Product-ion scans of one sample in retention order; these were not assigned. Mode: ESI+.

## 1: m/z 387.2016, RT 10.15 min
# 质荷比|相对强度
87.044|5.4
90.061|7.8
90.974|7.0
145.066|8.6
150.026|8.1
209.073|7.8
217.072|5.9
218.916|13.2
218.961|6.5
238.981|6.2
293.282|8.1
303.174|15.1
318.849|8.1
339.350|6.5
341.188|16.1
349.009|4.3
358.872|5.6
371.217|7.3
384.777|4.8
385.261|40.6
385.359|9.9
387.199|100.0

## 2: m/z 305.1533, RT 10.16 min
# 质荷比|相对强度
82.945|4.3
91.054|18.1
160.082|3.9
168.038|15.0
190.013|5.1
203.003|5.5
212.238|8.2
264.986|3.3
265.098|4.9
303.103|3.9
303.144|5.3
305.157|100.0

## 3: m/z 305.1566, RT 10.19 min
# 质荷比|相对强度
104.005|5.6
113.058|7.7
152.006|6.9
168.035|3.9
170.028|4.9
190.995|8.3
191.021|9.0
206.092|5.4
212.250|13.7
213.241|3.9
221.124|8.3
303.119|8.6
305.158|100.0

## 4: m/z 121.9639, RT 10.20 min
# 质荷比|相对强度
82.062|1.1
93.065|1.5
95.058|2.1
103.957|0.9
121.966|100.0

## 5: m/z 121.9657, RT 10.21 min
# 质荷比|相对强度
80.939|1.6
82.940|2.2
90.936|2.7
121.966|100.0

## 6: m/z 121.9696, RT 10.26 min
# 质荷比|相对强度
82.936|2.3
121.967|100.0

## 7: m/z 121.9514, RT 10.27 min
# 质荷比|相对强度
80.939|100.0
102.956|69.2

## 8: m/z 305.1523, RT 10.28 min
# 质荷比|相对强度
91.053|21.2
151.005|6.8
168.031|10.2
170.032|16.3
190.020|14.8
198.112|8.6
212.238|24.6
257.998|9.2
303.108|5.2
303.144|6.8
305.155|100.0

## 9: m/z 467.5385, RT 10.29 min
# 质荷比|相对强度
90.977|5.0
98.982|5.4
101.071|5.6
135.121|5.2
143.085|4.4
168.020|3.9
187.053|8.5
192.165|5.2
242.281|5.0
267.140|5.2
294.938|5.6
298.031|4.6
298.978|4.1
310.317|3.9
321.151|4.4
407.237|4.6
421.479|3.3
426.979|6.2
463.510|7.1
464.854|5.4
465.229|3.7
467.539|100.0

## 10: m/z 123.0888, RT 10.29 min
# 质荷比|相对强度
82.068|8.3
83.060|16.8
105.957|3.9
121.091|3.9
123.091|100.0

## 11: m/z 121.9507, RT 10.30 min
# 质荷比|相对强度
83.064|73.5
103.955|100.0

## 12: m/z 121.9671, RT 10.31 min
# 质荷比|相对强度
83.046|1.0
121.966|100.0

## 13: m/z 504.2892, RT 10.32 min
# 质荷比|相对强度
153.091|29.0
190.907|24.7
251.084|23.6
282.996|18.3
298.017|26.9
337.245|19.4
340.153|29.0
342.216|30.1
366.199|17.2
369.794|29.0
399.221|40.8
411.253|17.2
437.009|32.3
457.280|79.5
458.255|53.8
462.922|19.4
501.307|20.4
501.340|35.5
501.370|22.6
502.332|29.0
502.405|24.7
504.286|100.0

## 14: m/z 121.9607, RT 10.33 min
# 质荷比|相对强度
103.955|100.0

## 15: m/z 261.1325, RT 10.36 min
# 质荷比|相对强度
126.031|3.4
148.088|6.2
261.130|100.0

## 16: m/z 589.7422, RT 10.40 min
# 质荷比|相对强度
80.949|9.4
90.978|11.2
213.061|7.7
216.918|7.0
292.232|8.0
307.081|6.6
310.312|7.7
349.956|6.6
369.101|11.2
389.343|10.5
451.300|10.1
452.035|7.7
479.346|12.2
525.422|8.4
555.569|9.8
576.589|11.5
586.425|8.0
586.590|10.8
587.362|7.7
587.411|40.9
587.551|100.0
589.737|59.1

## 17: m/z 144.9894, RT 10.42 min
# 质荷比|相对强度
121.966|100.0
123.965|2.7
131.961|12.8

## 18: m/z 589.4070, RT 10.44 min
# 质荷比|相对强度
145.933|8.9
162.998|6.8
185.019|6.5
211.047|7.7
231.191|10.0
233.032|6.2
233.175|7.7
283.788|9.7
285.953|10.3
338.157|8.0
430.273|6.2
436.980|9.1
438.517|9.7
473.292|10.6
543.342|7.1
565.945|10.9
585.179|8.0
586.396|8.3
586.542|7.1
587.417|57.5
587.551|63.1
589.409|100.0

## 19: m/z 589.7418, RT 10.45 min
# 质荷比|相对强度
87.091|6.5
101.094|6.5
133.099|9.5
168.042|11.5
173.157|5.6
185.138|5.3
222.146|5.9
234.909|8.9
239.167|6.8
248.201|7.7
335.171|10.9
452.948|6.8
454.165|8.0
529.968|6.2
548.986|5.3
575.008|5.3
586.411|8.0
587.078|6.5
587.416|44.4
587.554|42.0
587.608|11.5
589.746|100.0

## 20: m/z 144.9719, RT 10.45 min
# 质荷比|相对强度
121.966|100.0
122.969|1.5
123.968|1.5
131.961|12.8

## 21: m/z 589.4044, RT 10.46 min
# 质荷比|相对强度
82.945|8.5
117.088|16.2
140.142|5.1
148.000|5.4
151.078|9.4
155.079|7.4
243.178|9.9
301.314|6.2
401.830|5.1
418.990|4.8
442.280|4.8
480.321|4.5
487.329|5.4
498.978|7.4
519.231|6.0
545.003|6.8
574.985|5.1
586.406|5.4
587.407|11.4
587.453|8.0
587.544|100.0
589.407|62.2

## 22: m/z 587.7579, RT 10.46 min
# 质荷比|相对强度
185.133|75.0
211.043|84.1
216.921|68.2
271.169|61.4
272.943|61.4
282.272|59.1
307.303|56.8
367.280|59.1
370.126|54.6
408.201|97.7
408.772|61.4
419.474|84.1
462.943|100.0
479.313|59.1
488.394|54.6
518.985|54.6
544.348|52.3
548.967|59.1
558.041|86.4
572.941|79.6
576.952|59.1
582.752|100.0

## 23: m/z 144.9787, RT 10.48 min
# 质荷比|相对强度
121.966|100.0
122.969|1.9
123.966|3.3
131.961|10.8
144.982|25.9

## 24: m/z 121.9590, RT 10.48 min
# 质荷比|相对强度
80.049|84.9
105.093|100.0
106.064|93.9

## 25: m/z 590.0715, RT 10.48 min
# 质荷比|相对强度
81.030|26.4
90.976|26.4
185.130|22.6
231.177|35.8
282.285|20.8
298.980|18.9
366.960|21.7
379.953|20.8
436.773|28.3
437.234|21.7
448.344|25.5
487.338|28.3
524.024|18.9
525.309|22.6
587.416|82.1
587.563|97.2
588.342|30.2
588.383|67.9
588.432|29.2
588.532|49.1
590.076|100.0

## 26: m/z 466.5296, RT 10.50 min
# 质荷比|相对强度
107.964|2.2
123.113|1.2
135.114|1.5
140.068|1.2
184.212|1.4
191.107|2.4
227.952|1.2
270.308|1.5
329.171|1.3
355.250|1.7
389.268|2.2
461.934|1.7
463.311|1.2
464.297|1.2
464.510|1.5
466.536|100.0

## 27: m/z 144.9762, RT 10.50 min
# 质荷比|相对强度
121.966|100.0
122.970|2.8
123.965|2.5
131.961|10.8

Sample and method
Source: Homo sapiens
Acquired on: maXis impact HD
Sample: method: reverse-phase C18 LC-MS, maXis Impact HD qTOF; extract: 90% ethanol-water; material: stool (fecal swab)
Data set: American Gut Phase 1 - Metabolomics
Repository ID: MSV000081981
